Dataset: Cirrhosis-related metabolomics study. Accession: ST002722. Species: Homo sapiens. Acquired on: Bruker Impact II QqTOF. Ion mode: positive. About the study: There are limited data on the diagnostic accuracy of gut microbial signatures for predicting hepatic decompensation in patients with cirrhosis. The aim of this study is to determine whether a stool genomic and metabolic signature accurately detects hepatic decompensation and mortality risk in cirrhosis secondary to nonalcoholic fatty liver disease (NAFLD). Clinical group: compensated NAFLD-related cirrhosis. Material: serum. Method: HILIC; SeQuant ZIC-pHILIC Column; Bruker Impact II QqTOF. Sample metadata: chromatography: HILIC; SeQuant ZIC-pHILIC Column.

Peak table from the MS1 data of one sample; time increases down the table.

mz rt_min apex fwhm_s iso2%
824.373 4.21 1.7e3 54 -
812.168 4.21 1.6e3 83 -
847.788 4.21 1.6e3 39 -
760.131 4.21 1.5e3 128 -
806.962 4.21 1.5e3 68 -
838.778 4.21 1.5e3 27 -
847.395 4.21 1.5e3 36 -
754.326 4.21 1.4e3 65 -
704.327 4.21 1.4e3 48 -
801.359 4.21 1.3e3 74 -
874.204 4.21 1.3e3 36 -
867.801 4.21 1.3e3 27 -
864.601 4.21 1.3e3 63 -
786.747 4.21 1.3e3 92 -
829.778 4.21 1.3e3 71 -
729.004 4.21 1.3e3 21 -
701.826 4.21 1.2e3 45 -
775.037 4.21 1.2e3 27 -
859.192 4.21 1.2e3 33 -
785.749 4.21 1.2e3 21 -
769.538 4.21 1.1e3 36 -
740.518 4.21 1.1e3 53 -
718.999 4.21 1.1e3 47 -
725.097 4.21 9.7e2 21 -
882.419 4.21 9.1e2 24 -
850.591 4.26 2.4e3 57 -
789.548 4.26 2.2e3 60 -
774.741 4.26 2.2e3 95 -
446.260 4.26 2.2e3 21 -
795.154 4.26 2.1e3 57 -
792.152 4.26 2.1e3 54 -
803.365 4.26 2.0e3 33 -
771.740 4.26 2.0e3 57 -
797.757 4.26 2.0e3 57 -
780.347 4.26 2.0e3 101 -
768.739 4.26 1.9e3 145 -
763.333 4.26 1.9e3 48 -
774.940 4.26 1.8e3 54 -
803.962 4.26 1.8e3 60 -
783.148 4.26 1.8e3 57 -
823.974 4.26 1.8e3 51 -
701.992 4.26 1.8e3 48 -
838.586 4.26 1.8e3 60 -
856.394 4.26 1.8e3 51 -
786.544 4.26 1.7e3 38 -
745.119 4.26 1.7e3 36 -
982.640 4.26 1.6e3 36 -
757.329 4.26 1.6e3 65 -
694.821 4.26 1.5e3 48 -
728.501 4.26 1.5e3 56 -
807.165 4.26 1.5e3 45 -
839.182 4.26 1.5e3 51 -
876.809 4.26 1.5e3 57 -
830.176 4.26 1.4e3 83 -
772.538 4.26 1.4e3 63 -
833.378 4.26 1.4e3 48 -
709.165 4.26 1.3e3 80 -
692.150 4.26 1.3e3 60 -
865.196 4.26 1.3e3 24 -
772.139 4.26 1.2e3 95 -
726.176 4.26 1.2e3 15 -
718.836 4.26 1.2e3 74 -
871.206 4.26 1.2e3 32 -
842.182 4.26 1.2e3 35 -
850.193 4.26 1.2e3 86 -
856.195 4.26 1.2e3 51 -
814.969 4.26 1.2e3 39 -
844.391 4.26 1.2e3 92 -
838.389 4.26 1.1e3 42 -
876.413 4.26 1.1e3 27 -
879.811 4.26 1.1e3 33 -
810.162 4.26 1.1e3 62 -
699.327 4.26 1.0e3 38 -
754.727 4.26 1.0e3 27 -
912.635 4.26 1.0e3 86 -
765.362 4.26 1.0e3 27 -
845.184 4.26 9.9e2 21 -
690.152 4.26 9.1e2 30 -
762.735 4.31 2.4e3 48 -
789.349 4.31 2.3e3 54 -
794.955 4.31 2.2e3 63 -
786.350 4.31 2.1e3 60 -
818.170 4.31 2.0e3 42 -
751.522 4.31 2.0e3 62 -
797.957 4.31 2.0e3 51 -
824.174 4.31 2.0e3 54 -
777.743 4.31 2.0e3 45 -
865.002 4.31 2.0e3 51 -
791.953 4.31 2.0e3 80 -
760.331 4.31 2.0e3 54 -
777.342 4.31 1.9e3 68 -
237.133 4.31 1.9e3 24 -
806.761 4.31 1.9e3 54 -
853.393 4.31 1.9e3 45 -
832.580 4.31 1.8e3 116 -
794.757 4.31 1.8e3 92 -
815.370 4.31 1.8e3 51 -
792.351 4.31 1.8e3 62 -
745.324 4.31 1.8e3 131 -
757.526 4.31 1.8e3 54 -
